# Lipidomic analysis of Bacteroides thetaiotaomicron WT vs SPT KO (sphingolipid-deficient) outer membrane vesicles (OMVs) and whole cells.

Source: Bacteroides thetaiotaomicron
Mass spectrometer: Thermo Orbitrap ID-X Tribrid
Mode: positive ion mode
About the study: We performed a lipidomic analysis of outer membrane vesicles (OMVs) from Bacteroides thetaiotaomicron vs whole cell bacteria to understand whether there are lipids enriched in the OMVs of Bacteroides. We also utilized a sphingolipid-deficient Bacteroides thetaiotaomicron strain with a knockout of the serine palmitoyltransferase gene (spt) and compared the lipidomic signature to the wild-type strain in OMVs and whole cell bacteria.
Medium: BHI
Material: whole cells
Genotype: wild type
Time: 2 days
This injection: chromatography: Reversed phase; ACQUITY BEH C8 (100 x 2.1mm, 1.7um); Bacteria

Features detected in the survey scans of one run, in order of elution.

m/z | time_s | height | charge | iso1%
574.505 | 481 | 2.6e5 | 1 | 37
1403.931 | 481 | 2.3e5 | - | -
1078.695 | 481 | 2.2e5 | 2 | 125
1484.933 | 481 | 1.7e5 | - | -
1392.438 | 481 | 1.7e5 | 2 | 163
1012.184 | 481 | 1.4e5 | - | -
1060.873 | 481 | 1.3e5 | - | -
761.944 | 481 | 1.2e5 | - | -
1491.951 | 481 | 1.2e5 | - | -
771.947 | 481 | 1.1e5 | 2 | 83
1090.188 | 481 | 1.0e5 | - | -
1477.454 | 481 | 9.8e4 | - | -
918.664 | 481 | 9.8e4 | 2 | 102
784.506 | 481 | 8.6e4 | - | -
1320.041 | 481 | 3.4e5 | 1 | 78
1202.947 | 481 | 2.3e5 | 1 | 61
753.962 | 481 | 1.9e5 | - | -
1269.029 | 481 | 1.7e5 | - | -
570.546 | 481 | 1.5e5 | - | -
816.492 | 481 | 1.3e5 | - | -
1082.698 | 481 | 1.1e5 | - | -
548.503 | 481 | 8.2e4 | - | -
530.478 | 481 | 8.0e4 | - | -
1469.971 | 482 | 3.2e5 | - | -
557.489 | 482 | 3.2e5 | - | -
1273.985 | 482 | 2.8e5 | 1 | 67
989.701 | 482 | 2.8e5 | 2 | 116
1345.404 | 482 | 9.2e4 | - | -
536.468 | 482 | 5.0e5 | - | -
699.563 | 482 | 4.7e5 | 1 | 42
1438.021 | 482 | 3.7e5 | 1 | 81
1328.926 | 482 | 2.8e5 | - | -
683.940 | 482 | 2.7e5 | 2 | 87
578.478 | 482 | 2.3e5 | - | -
1460.001 | 482 | 2.2e5 | 1 | 102
675.957 | 482 | 2.1e5 | 2 | 77
1000.691 | 482 | 2.1e5 | 1 | 94
294.243 | 482 | 1.9e5 | - | -
1455.048 | 482 | 1.9e5 | 1 | 96
399.286 | 482 | 1.6e5 | - | -
1340.418 | 482 | 1.5e5 | - | -
738.488 | 482 | 1.3e5 | 2 | 99
1009.176 | 482 | 1.2e5 | 2 | 102
757.461 | 482 | 1.2e5 | 2 | 106
1011.682 | 482 | 1.2e5 | 1 | 60
1141.727 | 482 | 1.0e5 | 2 | 86
583.389 | 482 | 9.5e4 | - | -
1063.222 | 482 | 9.2e4 | 2 | 176
257.211 | 483 | 4.4e5 | 1 | 19
1197.033 | 483 | 3.3e5 | 1 | 76
1319.961 | 483 | 3.2e5 | 1 | 99
1475.967 | 483 | 2.6e5 | 1 | 86
743.974 | 483 | 2.1e5 | - | -
660.483 | 483 | 1.8e5 | 2 | 74
1485.937 | 483 | 1.5e5 | - | -
554.515 | 483 | 1.5e5 | - | -
1074.213 | 483 | 1.3e5 | 2 | 104
1082.196 | 483 | 1.3e5 | - | -
728.484 | 483 | 1.2e5 | - | -
1093.689 | 483 | 1.2e5 | - | -
1332.936 | 483 | 1.1e5 | - | -
815.432 | 483 | 1.1e5 | - | -
1490.951 | 483 | 9.9e4 | - | -
1085.706 | 483 | 9.4e4 | 2 | 75
1406.930 | 483 | 8.6e4 | 1 | 108
965.423 | 483 | 8.5e4 | - | -
1219.015 | 483 | 4.8e5 | 1 | 84
747.445 | 483 | 3.5e5 | - | -
685.474 | 483 | 2.5e5 | - | -
614.583 | 483 | 1.9e5 | 1 | 50
1350.908 | 483 | 1.0e5 | 1 | 126
1417.920 | 483 | 7.9e4 | 2 | 172
720.518 | 483 | 2.7e5 | 1 | 48
841.482 | 483 | 1.8e5 | 1 | 33
526.519 | 483 | 1.7e5 | - | -
1020.167 | 483 | 1.3e5 | 2 | 65
704.935 | 483 | 1.2e5 | 2 | 91
823.431 | 483 | 1.2e5 | - | -
700.491 | 484 | 2.3e5 | - | -
691.933 | 484 | 1.2e5 | - | -
761.461 | 484 | 1.2e5 | - | -
1365.890 | 484 | 1.1e5 | - | -
782.938 | 484 | 1.0e5 | 2 | 97
679.959 | 484 | 9.6e4 | - | -
773.401 | 484 | 8.0e4 | - | -
313.274 | 484 | 3.7e5 | 1 | 17
552.462 | 484 | 2.0e5 | 1 | 30
691.539 | 484 | 1.6e5 | - | -
903.452 | 484 | 1.6e5 | - | -
243.196 | 484 | 1.4e5 | - | -
809.415 | 485 | 1.9e5 | - | -
758.417 | 485 | 7.4e4 | - | -
939.726 | 485 | 3.2e5 | 1 | 62
579.460 | 485 | 1.4e5 | 1 | 39
1371.966 | 485 | 1.1e5 | 1 | 98
792.382 | 485 | 1.0e5 | - | -
1031.846 | 485 | 9.1e4 | - | -
824.398 | 485 | 1.6e5 | 1 | 34
744.479 | 486 | 3.6e5 | 1 | 50
760.444 | 486 | 2.6e5 | 1 | 33
592.528 | 486 | 1.1e5 | - | -
584.489 | 486 | 5.6e5 | 1 | 32
628.526 | 486 | 3.1e5 | 1 | 38
583.433 | 486 | 2.8e5 | 1 | 44
649.447 | 486 | 2.3e5 | - | -
717.434 | 486 | 1.3e5 | 1 | 53
844.396 | 486 | 9.3e4 | - | -
766.461 | 486 | 8.5e4 | - | -
270.921 | 486 | 8.4e4 | - | -
782.426 | 487 | 1.2e5 | - | -
576.496 | 487 | 1.0e5 | 1 | 32
606.471 | 487 | 9.9e4 | - | -
655.463 | 487 | 7.9e4 | - | -
637.515 | 487 | 7.8e4 | 1 | 55
282.204 | 487 | 7.6e4 | - | -
1134.035 | 487 | 5.0e5 | 1 | 65
594.486 | 487 | 1.5e5 | 1 | 47
242.949 | 487 | 1.0e5 | - | -
296.921 | 487 | 1.0e5 | - | -
214.918 | 487 | 9.4e4 | - | -
533.418 | 487 | 1.4e5 | - | -
996.821 | 487 | 1.3e5 | 1 | 58
701.980 | 487 | 1.1e5 | 2 | 88
813.504 | 488 | 1.2e5 | - | -
690.989 | 488 | 1.2e5 | 2 | 90
655.526 | 488 | 4.4e5 | 1 | 40
799.489 | 488 | 2.6e5 | 1 | 42
737.518 | 488 | 2.4e5 | 1 | 46
619.491 | 488 | 1.6e5 | 1 | 44
861.460 | 488 | 1.2e5 | 1 | 51
310.936 | 488 | 8.3e4 | - | -
875.475 | 488 | 8.3e4 | - | -
400.879 | 488 | 7.8e4 | - | -
593.475 | 488 | 4.1e5 | 1 | 30
698.473 | 488 | 1.8e5 | - | -
455.313 | 488 | 1.2e5 | - | -
712.970 | 489 | 1.0e5 | - | -
588.520 | 489 | 1.4e5 | - | -
477.369 | 489 | 1.0e5 | - | -
1393.921 | 490 | 2.9e5 | - | -
838.413 | 490 | 2.6e5 | 1 | 39
846.412 | 490 | 2.2e5 | - | -
776.232 | 490 | 1.9e5 | 1 | 57
676.457 | 490 | 1.7e5 | 2 | 87
1274.983 | 490 | 1.6e5 | 1 | 68
1461.000 | 490 | 1.2e5 | 1 | 71
852.429 | 490 | 1.2e5 | - | -
900.384 | 490 | 9.7e4 | - | -
671.974 | 490 | 9.0e4 | - | -
1022.730 | 490 | 8.0e4 | - | -
226.180 | 490 | 8.0e4 | - | -
784.442 | 490 | 3.8e5 | - | -
1304.994 | 490 | 2.6e5 | 1 | 80
1335.942 | 490 | 2.1e5 | 1 | 108
1378.419 | 490 | 1.8e5 | - | -
664.438 | 490 | 1.7e5 | - | -
1385.981 | 490 | 1.4e5 | - | -
370.696 | 490 | 1.3e5 | - | -
1008.199 | 490 | 1.2e5 | 2 | 106
1019.189 | 490 | 1.2e5 | 2 | 82
1079.667 | 490 | 1.2e5 | - | -
874.385 | 490 | 1.1e5 | - | -
740.444 | 490 | 9.9e4 | - | -
776.443 | 490 | 9.4e4 | - | -
807.401 | 490 | 8.4e4 | - | -
1390.913 | 490 | 8.3e4 | - | -
1395.927 | 490 | 8.0e4 | - | -
1346.948 | 490 | 5.1e5 | - | -
1350.459 | 490 | 4.9e5 | - | -
1359.444 | 490 | 3.1e5 | - | -
1343.018 | 490 | 1.9e5 | 1 | 68
713.445 | 490 | 1.7e5 | - | -
1380.457 | 490 | 1.4e5 | 2 | 139
724.435 | 490 | 1.3e5 | - | -
1388.406 | 490 | 1.1e5 | - | -
787.416 | 490 | 1.1e5 | - | -
244.264 | 490 | 1.0e5 | - | -
1053.225 | 490 | 9.6e4 | - | -
1416.971 | 490 | 9.0e4 | - | -
792.467 | 490 | 7.6e4 | - | -
1029.739 | 491 | 5.1e5 | 2 | 112
1379.019 | 491 | 4.3e5 | 1 | 109
1040.729 | 491 | 3.6e5 | 2 | 118
1051.720 | 491 | 2.7e5 | 2 | 87
1364.488 | 491 | 2.4e5 | 2 | 130
1361.480 | 491 | 2.1e5 | 2 | 176
1375.479 | 491 | 1.6e5 | 2 | 95
1391.446 | 491 | 1.5e5 | 2 | 113
1353.497 | 491 | 1.4e5 | 2 | 134
1368.530 | 491 | 1.3e5 | 2 | 114
1402.435 | 491 | 1.2e5 | 2 | 153
1374.478 | 491 | 1.1e5 | - | -
1387.976 | 491 | 1.0e5 | - | -
1405.946 | 491 | 9.6e4 | - | -
1055.230 | 491 | 9.0e4 | - | -
1094.199 | 491 | 8.5e4 | - | -
750.963 | 491 | 7.8e4 | - | -
708.987 | 491 | 5.1e5 | 2 | 83
552.535 | 491 | 3.4e5 | 1 | 35
777.507 | 491 | 3.3e5 | 1 | 44
